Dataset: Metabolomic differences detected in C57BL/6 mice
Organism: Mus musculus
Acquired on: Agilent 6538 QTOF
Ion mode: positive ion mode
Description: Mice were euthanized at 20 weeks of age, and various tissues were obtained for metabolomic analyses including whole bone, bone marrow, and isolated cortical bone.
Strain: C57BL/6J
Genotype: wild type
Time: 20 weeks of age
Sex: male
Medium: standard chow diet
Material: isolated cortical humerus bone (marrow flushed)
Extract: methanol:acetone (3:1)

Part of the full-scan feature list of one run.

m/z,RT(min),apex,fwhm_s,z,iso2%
111.513,7.05,1.2e4,10,-,-
239.234,7.05,1.1e4,7,1,-
516.301,7.05,1.1e4,7,1,-
494.319,7.07,3.3e4,7,-,-
510.383,7.09,2.0e4,5,1,-
508.366,7.11,6.7e4,7,1,-
530.351,7.11,1.7e4,5,1,-
468.303,7.11,1.6e4,7,1,-
198.121,7.11,1.1e4,19,-,-
220.100,7.14,3.0e4,25,1,-
626.342,7.14,2.2e4,8,2,-
154.129,7.14,1.5e4,18,1,-
482.353,7.16,1.2e5,7,1,-
504.336,7.16,3.0e4,7,1,-
260.656,7.16,2.4e4,8,1,-
506.353,7.16,2.2e4,5,-,-
175.113,7.16,1.6e4,26,-,-
133.924,7.21,1.5e4,60,-,-
648.352,7.32,1.5e4,7,2,-
138.101,7.34,3.3e4,11,-,-
670.365,7.50,1.2e4,10,2,-
454.572,7.52,1.2e4,7,3,-
156.074,7.55,1.8e4,52,-,-
110.067,7.57,9.5e4,61,-,-
130.084,7.68,1.2e4,50,-,-
214.915,7.68,1.2e4,91,-,-
692.378,7.70,1.1e4,7,2,-
241.125,7.73,1.8e4,49,-,-
109.073,7.77,2.4e4,49,-,-
188.914,7.82,1.5e4,117,-,-
483.927,7.91,1.1e4,8,3,-
101.948,8.11,5.5e4,864,-,-
122.961,8.18,8.3e4,271,-,-
513.610,8.25,1.2e4,8,3,-
109.940,8.34,8.6e4,283,-,-
527.951,8.43,1.8e4,7,3,-
542.627,8.59,1.5e4,7,3,-
113.961,8.61,1.2e4,230,-,-
557.299,8.75,1.6e4,8,3,-
571.976,8.93,1.4e4,8,3,-
104.104,9.25,8.6e4,10,1,-
258.107,9.25,3.4e4,10,1,-
280.084,9.27,2.0e4,11,-,-
138.097,9.34,2.1e4,19,-,-
138.101,9.57,2.1e4,37,-,-
138.097,9.66,2.0e4,31,1,-
138.101,10.02,1.7e4,12,-,-
138.101,10.61,1.7e4,53,-,-
138.097,11.16,1.5e4,15,-,-
138.101,11.34,1.3e4,27,1,-
138.101,11.90,1.2e4,26,-,-
138.097,12.72,1.0e4,14,-,-
138.097,13.09,1.1e4,11,-,-
124.086,14.79,8.5e4,143,-,-
106.001,17.90,6.8e4,435,-,-
113.006,17.99,1.0e4,198,-,-
104.005,18.97,3.1e4,286,-,-
113.961,18.97,1.6e4,204,-,-
131.999,18.99,2.2e4,298,-,-
122.961,19.01,1.0e5,217,-,-
109.940,19.03,1.2e5,210,-,-
112.954,19.08,1.5e4,198,-,-
141.953,19.17,1.1e4,68,-,-
124.082,19.28,1.7e4,15,-,-
107.965,22.12,4.7e4,29,-,-
124.082,22.19,1.7e6,25,1,-
138.097,22.21,2.0e5,29,-,-
139.104,22.21,1.8e4,29,-,-
147.087,22.21,1.2e4,30,-,-
152.115,22.23,2.8e4,23,-,-
166.128,22.23,2.0e4,27,-,-
217.097,22.28,1.2e4,46,1,-
243.936,22.51,1.2e4,63,1,-
284.326,22.53,1.5e4,59,-,-
200.950,22.76,1.3e4,98,-,-
217.103,22.80,1.1e4,42,-,-
137.106,22.85,1.9e4,108,-,-
216.918,22.89,2.5e4,99,-,-
362.924,22.92,1.6e4,8,-,-
702.850,23.28,1.3e4,20,-,-
608.866,23.37,1.1e4,91,-,-
362.924,23.53,2.2e4,56,-,-
702.850,23.71,1.3e4,11,-,-
138.101,23.96,3.3e4,19,-,-
138.097,24.16,3.2e4,22,-,-
